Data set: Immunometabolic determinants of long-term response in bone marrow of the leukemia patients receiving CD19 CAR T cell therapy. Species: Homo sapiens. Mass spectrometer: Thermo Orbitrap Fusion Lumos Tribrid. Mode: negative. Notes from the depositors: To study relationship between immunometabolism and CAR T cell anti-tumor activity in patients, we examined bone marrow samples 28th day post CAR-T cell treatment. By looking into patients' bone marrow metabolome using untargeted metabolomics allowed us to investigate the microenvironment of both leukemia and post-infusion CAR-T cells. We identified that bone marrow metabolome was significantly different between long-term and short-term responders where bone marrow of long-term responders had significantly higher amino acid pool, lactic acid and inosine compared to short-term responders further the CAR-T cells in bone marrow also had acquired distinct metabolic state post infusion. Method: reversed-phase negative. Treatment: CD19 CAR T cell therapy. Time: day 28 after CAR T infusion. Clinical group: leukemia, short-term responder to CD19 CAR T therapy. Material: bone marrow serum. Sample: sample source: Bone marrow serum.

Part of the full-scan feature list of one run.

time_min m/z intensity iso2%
11.46 589.0318 7.1e5 -
11.46 425.0246 7.0e5 -
11.46 541.0509 6.5e5 -
11.46 627.0294 6.4e5 -
11.46 593.0252 3.5e5 -
11.46 224.9983 3.4e5 -
11.47 403.0017 1.1e6 -
11.47 317.0041 1.0e6 -
11.47 511.0215 7.7e5 -
11.47 231.0056 4.9e5 -
11.47 128.9968 4.6e5 -
11.47 455.0344 4.6e5 -
11.47 294.9825 4.3e5 -
11.47 653.0445 4.2e5 -
11.47 285.0164 3.9e5 -
11.47 603.0097 3.7e5 -
11.48 324.9917 1.1e6 -
11.48 337.0294 8.5e5 -
11.48 305.0231 8.0e5 -
11.48 298.9941 8.0e5 -
11.48 238.9947 6.5e5 -
11.48 197.0031 5.8e5 -
11.48 625.0502 5.1e5 -
11.48 547.0587 4.8e5 -
11.48 190.9936 4.8e5 -
11.48 277.0100 3.9e5 -
11.48 307.0189 3.7e5 -
11.49 209.0041 1.0e6 -
11.49 363.0068 1.0e6 -
11.49 331.0007 9.0e5 -
11.49 127.0012 6.2e5 -
11.49 186.9988 5.9e5 -
11.49 159.0074 5.5e5 -
11.49 417.0365 5.2e5 -
11.49 164.9968 4.3e5 -
11.49 319.0192 4.1e5 -
11.49 497.0611 3.4e5 -
11.50 252.9907 6.5e5 -
11.50 263.0122 3.8e5 -
11.52 573.4527 5.2e5 -
